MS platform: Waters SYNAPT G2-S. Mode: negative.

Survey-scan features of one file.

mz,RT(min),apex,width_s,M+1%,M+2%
447.996,3.00,8.1e2,8,-,-
347.171,3.00,7.9e2,11,-,-
257.012,3.00,6.8e2,43,-,-
482.002,3.00,6.7e2,16,-,-
248.010,3.00,4.9e2,7,-,-
220.992,3.00,4.7e2,8,-,-
501.987,3.00,4.5e2,10,-,-
164.071,3.00,4.2e2,9,-,-
398.032,3.00,4.0e2,14,-,-
225.113,3.00,4.0e2,9,-,-
285.040,3.00,3.1e2,4,-,-
212.457,3.00,2.8e2,15,-,-
354.037,3.00,2.5e2,11,-,-
457.205,3.00,2.5e2,7,-,-
515.011,3.00,2.0e2,9,-,-
283.061,3.01,1.4e3,4,-,-
215.128,3.01,4.9e2,13,-,-
243.033,3.01,2.0e2,8,-,-
120.045,3.03,3.1e3,4,-,-
245.093,3.03,2.9e3,4,-,-
187.097,3.03,7.5e2,3,-,-
254.982,3.03,4.9e2,10,-,-
320.142,3.03,3.6e2,6,-,-
415.196,3.03,3.0e2,8,-,-
595.169,3.05,3.3e3,4,-,-
584.142,3.05,1.7e3,4,-,-
562.160,3.05,1.5e3,4,-,-
348.149,3.05,1.1e3,10,-,-
129.092,3.05,8.1e2,7,-,-
270.008,3.05,7.2e2,20,-,-
387.107,3.05,7.0e2,4,-,-
139.040,3.05,6.8e2,27,-,-
331.140,3.05,6.1e2,9,-,-
731.060,3.05,5.0e2,3,-,-
190.018,3.05,4.4e2,7,-,-
705.203,3.05,2.9e2,16,-,-
723.118,3.05,2.3e2,8,-,-
116.035,3.05,2.1e2,5,-,-
682.086,3.07,3.4e3,5,33,14
693.114,3.07,3.3e3,4,24,-
165.019,3.07,3.3e3,3,-,-
819.232,3.07,2.7e3,4,-,-
403.161,3.07,2.3e3,4,-,-
469.076,3.07,2.2e3,5,-,-
253.035,3.07,2.2e3,8,17,-
397.149,3.07,1.8e3,4,-,-
715.095,3.07,1.7e3,5,38,-
287.150,3.07,1.6e3,5,-,-
545.066,3.07,1.2e3,7,-,-
318.137,3.07,9.3e2,5,-,-
305.159,3.07,7.1e2,4,-,-
515.082,3.07,6.4e2,4,-,-
130.998,3.07,6.0e2,13,-,-
665.211,3.07,5.2e2,5,-,-
461.107,3.07,4.5e2,5,-,-
226.018,3.07,3.1e2,26,-,-
429.177,3.07,2.2e2,9,-,-
289.165,3.08,2.4e3,8,21,-
364.180,3.08,2.1e3,12,-,-
199.097,3.08,1.9e3,5,-,-
258.134,3.08,8.6e2,4,-,-
103.003,3.08,8.3e2,9,-,-
503.082,3.08,7.7e2,5,-,-
518.166,3.08,6.7e2,5,-,-
485.049,3.08,4.9e2,4,-,-
101.024,3.08,2.7e2,23,-,-
196.008,3.08,2.3e2,19,-,-
359.079,3.08,2.1e2,5,-,-
433.114,3.10,2.4e3,7,21,-
240.124,3.10,2.3e3,5,-,-
407.090,3.10,1.6e3,6,-,-
413.146,3.10,8.7e2,7,-,-
358.127,3.10,7.5e2,7,-,-
524.219,3.10,4.7e2,6,27,-
503.158,3.10,3.1e2,6,-,-
272.993,3.10,3.0e2,10,-,-
150.056,3.10,2.2e2,18,-,-
375.130,3.12,1.8e3,5,-,-
223.061,3.12,1.0e3,9,-,-
346.097,3.12,7.3e2,11,-,-
380.175,3.12,6.9e2,9,-,-
231.086,3.12,5.6e2,9,-,-
397.116,3.12,3.3e2,12,-,-
451.123,3.12,3.0e2,14,-,-
375.161,3.12,3.0e2,9,-,-
428.045,3.12,2.0e2,5,-,-
211.061,3.15,1.0e3,8,-,-
360.149,3.15,2.1e2,15,-,-
262.112,3.16,2.2e3,5,-,-
547.146,3.16,6.8e2,4,-,-
536.131,3.16,6.1e2,8,-,-
596.133,3.16,2.5e2,11,-,-
318.101,3.16,2.4e2,19,-,-
113.024,3.18,3.6e3,9,-,-
248.092,3.18,3.2e3,4,-,-
171.102,3.18,3.1e3,5,-,-
383.132,3.18,2.3e3,4,-,-
418.210,3.18,1.9e3,7,-,-
403.197,3.18,1.8e3,6,-,-
358.151,3.18,1.7e3,4,-,-
